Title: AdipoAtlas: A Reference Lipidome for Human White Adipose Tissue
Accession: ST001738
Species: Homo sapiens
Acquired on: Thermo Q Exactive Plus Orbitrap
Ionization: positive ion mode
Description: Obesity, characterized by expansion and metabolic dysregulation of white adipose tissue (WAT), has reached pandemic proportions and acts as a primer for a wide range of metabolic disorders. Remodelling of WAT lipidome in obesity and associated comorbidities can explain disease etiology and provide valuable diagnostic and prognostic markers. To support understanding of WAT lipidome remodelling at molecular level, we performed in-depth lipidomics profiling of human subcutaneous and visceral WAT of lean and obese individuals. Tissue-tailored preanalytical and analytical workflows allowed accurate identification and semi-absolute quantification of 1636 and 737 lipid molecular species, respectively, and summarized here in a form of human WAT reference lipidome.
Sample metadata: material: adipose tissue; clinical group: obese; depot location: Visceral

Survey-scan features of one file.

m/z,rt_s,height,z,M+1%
208.163,69,6.9e6,1,4
151.097,69,6.6e6,1,8
228.196,70,2.1e6,1,17
205.079,70,2.0e6,-,-
158.027,70,1.5e7,1,6
146.980,71,1.1e7,-,-
437.193,72,3.8e6,1,29
453.167,72,2.7e6,1,26
415.211,72,2.9e7,1,26
432.238,72,2.4e7,1,26
144.982,73,2.2e7,-,-
119.086,73,2.7e6,1,14
101.108,79,3.9e6,1,7
103.956,83,3.9e6,-,-
211.109,86,2.2e6,-,-
118.087,87,2.6e6,-,-
146.980,91,9.5e6,-,-
103.132,92,1.1e7,-,-
103.956,92,4.5e6,1,3
149.023,92,2.4e6,-,-
158.027,93,1.4e7,-,-
103.132,94,1.2e7,-,-
267.172,95,2.2e7,1,13
211.109,95,4.6e6,1,9
141.000,96,4.9e6,-,-
103.956,96,4.5e6,-,-
144.982,97,2.3e7,-,-
103.131,97,1.2e7,-,-
118.065,98,2.2e6,-,-
118.087,99,2.5e6,-,-
279.159,99,6.1e6,1,21
301.141,99,2.6e6,1,18
149.023,100,5.5e6,1,8
103.956,102,4.6e6,-,-
158.027,102,1.4e7,-,-
105.954,102,2.1e6,-,-
100.076,104,4.7e6,-,-
118.087,104,2.6e6,-,-
146.980,105,1.0e7,-,-
144.982,108,2.2e7,-,-
103.132,108,1.2e7,-,-
103.956,108,4.0e6,-,-
100.076,109,4.5e6,-,-
103.956,111,4.3e6,-,-
144.982,111,2.2e7,-,-
144.982,113,2.1e7,-,-
118.087,114,2.5e6,-,-
103.131,114,1.2e7,-,-
146.980,115,9.8e6,-,-
158.027,119,1.4e7,-,-
118.087,120,2.5e6,-,-
146.980,121,1.0e7,-,-
158.027,123,1.5e7,-,-
141.000,123,4.9e6,-,-
144.982,124,2.0e7,-,-
146.980,124,9.4e6,-,-
103.132,125,1.1e7,-,-
144.982,127,2.0e7,-,-
103.956,128,3.6e6,-,-
144.982,129,2.0e7,-,-
146.980,129,9.6e6,-,-
103.956,130,3.9e6,-,-
141.000,133,5.0e6,-,-
158.027,134,1.5e7,-,-
103.956,134,3.9e6,-,-
144.982,135,2.0e7,-,-
146.980,136,8.9e6,-,-
118.087,138,2.5e6,-,-
158.027,139,1.6e7,1,7
141.000,140,5.1e6,-,-
118.065,141,2.2e6,-,-
158.027,142,1.4e7,-,-
103.956,143,3.7e6,-,-
144.982,143,1.7e7,-,-
146.980,145,8.3e6,-,-
118.087,145,2.4e6,-,-
141.000,145,4.7e6,-,-
118.065,147,2.0e6,-,-
103.956,149,3.8e6,-,-
100.076,149,4.2e6,-,-
158.027,153,1.6e7,-,-
100.076,153,4.2e6,-,-
353.266,153,3.2e6,-,-
158.027,155,1.5e7,-,-
103.956,156,3.7e6,-,-
144.982,157,1.6e7,-,-
141.000,157,5.3e6,-,-
103.132,158,1.1e7,-,-
146.980,159,7.9e6,-,-
100.076,160,4.3e6,-,-
103.956,160,3.5e6,-,-
118.087,162,2.3e6,-,-
141.000,163,5.2e6,-,-
422.303,163,2.1e6,1,26
144.982,163,1.8e7,-,-
406.329,163,4.3e6,-,-
384.347,164,4.6e6,-,-
103.956,164,3.3e6,-,-
158.027,166,1.6e7,1,6
103.132,166,1.1e7,-,-
